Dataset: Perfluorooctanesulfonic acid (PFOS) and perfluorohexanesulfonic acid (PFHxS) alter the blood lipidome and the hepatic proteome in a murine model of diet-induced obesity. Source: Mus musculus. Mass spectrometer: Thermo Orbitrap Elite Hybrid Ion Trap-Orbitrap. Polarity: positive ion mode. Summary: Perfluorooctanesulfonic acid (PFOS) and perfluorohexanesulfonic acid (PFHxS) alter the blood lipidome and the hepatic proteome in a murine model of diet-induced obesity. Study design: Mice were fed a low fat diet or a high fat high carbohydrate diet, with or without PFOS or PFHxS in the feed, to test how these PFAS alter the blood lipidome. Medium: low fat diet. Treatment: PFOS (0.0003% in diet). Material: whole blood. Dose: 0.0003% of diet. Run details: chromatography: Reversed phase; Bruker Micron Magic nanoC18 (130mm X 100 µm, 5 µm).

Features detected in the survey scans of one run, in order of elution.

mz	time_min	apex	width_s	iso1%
425.287	33.67	1.2e4	151	21
476.192	33.67	1.1e4	41	23
399.021	33.67	7.6e3	44	20
401.036	33.67	3.4e3	66	-
503.133	33.67	2.7e3	26	-
455.181	33.67	2.5e3	26	-
421.329	33.67	2.4e3	70	-
397.183	33.67	1.9e3	83	-
547.323	33.67	1.2e3	115	-
394.083	33.67	1.2e3	104	-
396.068	33.67	1.1e3	27	-
459.271	33.75	6.8e3	161	-
449.287	33.75	4.9e3	94	24
455.225	33.75	4.0e3	14	-
475.018	33.75	3.2e3	93	-
415.245	33.75	3.0e3	190	-
462.290	33.75	2.1e3	177	-
455.240	33.75	1.4e3	129	-
491.297	33.75	1.3e3	107	-
397.236	33.75	1.3e3	49	-
504.301	33.75	1.1e3	13	-
437.193	33.80	1.3e4	150	-
389.193	33.80	1.0e4	42	24
373.199	33.80	9.9e3	124	-
411.155	33.80	6.9e3	24	-
501.281	33.80	2.2e3	205	-
361.162	33.80	1.9e3	119	-
457.128	33.80	1.8e3	19	-
383.241	33.80	1.2e3	16	-
446.296	33.80	1.1e3	26	-
680.424	33.80	1.1e3	28	-
381.152	33.80	1.1e3	75	-
463.216	33.80	1.1e3	26	-
414.269	33.85	2.6e4	44	9
365.230	33.85	2.9e3	161	-
371.183	33.85	2.7e3	112	-
387.214	33.85	2.4e3	94	-
369.124	33.85	2.1e3	59	-
375.178	33.85	1.9e3	116	-
505.313	33.85	1.8e3	159	-
444.280	33.85	1.7e3	255	-
434.882	33.85	1.7e3	37	-
353.145	33.85	1.6e3	12	-
365.247	33.85	1.5e3	48	-
383.168	33.85	1.4e3	149	-
381.021	33.85	1.4e3	128	-
653.333	33.85	1.4e3	221	-
447.346	33.85	1.2e3	17	-
361.025	33.87	1.6e4	132	-
413.096	33.87	6.5e3	81	-
365.193	33.87	4.7e3	116	24
431.240	33.87	3.5e3	147	-
552.328	33.87	3.4e3	83	-
369.188	33.87	2.5e3	138	-
362.085	33.87	2.1e3	34	-
363.141	33.87	1.5e3	91	-
364.067	33.87	1.3e3	10	-
352.239	33.87	1.2e3	20	-
513.230	33.87	1.2e3	32	-
434.145	33.87	1.1e3	21	-
473.057	33.87	9.3e2	26	-
361.198	33.91	5.8e3	134	22
391.246	33.91	3.7e3	169	-
409.220	33.91	2.8e3	119	-
379.209	33.91	2.8e3	142	-
395.241	33.91	2.2e3	125	-
383.156	33.91	1.6e3	16	-
501.109	33.91	1.5e3	25	-
388.254	33.91	1.3e3	122	-
359.219	33.94	1.9e4	116	18
385.235	33.94	7.2e3	114	22
365.136	33.94	5.4e3	156	-
407.240	33.94	4.0e3	154	-
460.275	33.94	1.9e3	162	-
381.225	33.94	1.8e3	146	-
533.096	33.94	1.5e3	24	-
483.258	33.94	1.4e3	53	-
437.236	33.94	1.2e3	31	-
483.309	33.94	1.2e3	86	-
458.259	33.94	1.2e3	19	-
423.148	33.94	1.0e3	24	-
353.173	34.02	1.3e4	14	-
381.101	34.02	4.2e3	171	-
429.261	34.02	3.4e3	176	-
445.256	34.02	3.2e3	164	-
397.221	34.02	1.6e3	37	-
373.235	34.02	1.6e3	182	-
546.078	34.02	1.1e3	24	-
531.292	34.02	1.1e3	23	-
374.114	34.07	1.4e4	14	17
367.136	34.07	1.1e4	14	-
389.251	34.07	9.8e3	22	18
556.172	34.07	7.6e3	158	-
428.320	34.07	2.4e3	14	-
354.264	34.07	2.3e3	19	-
517.313	34.07	1.8e3	195	-
356.219	34.07	1.2e3	61	-
402.270	34.07	1.2e3	49	-
375.155	34.14	1.4e4	14	-
401.230	34.14	1.0e4	92	20
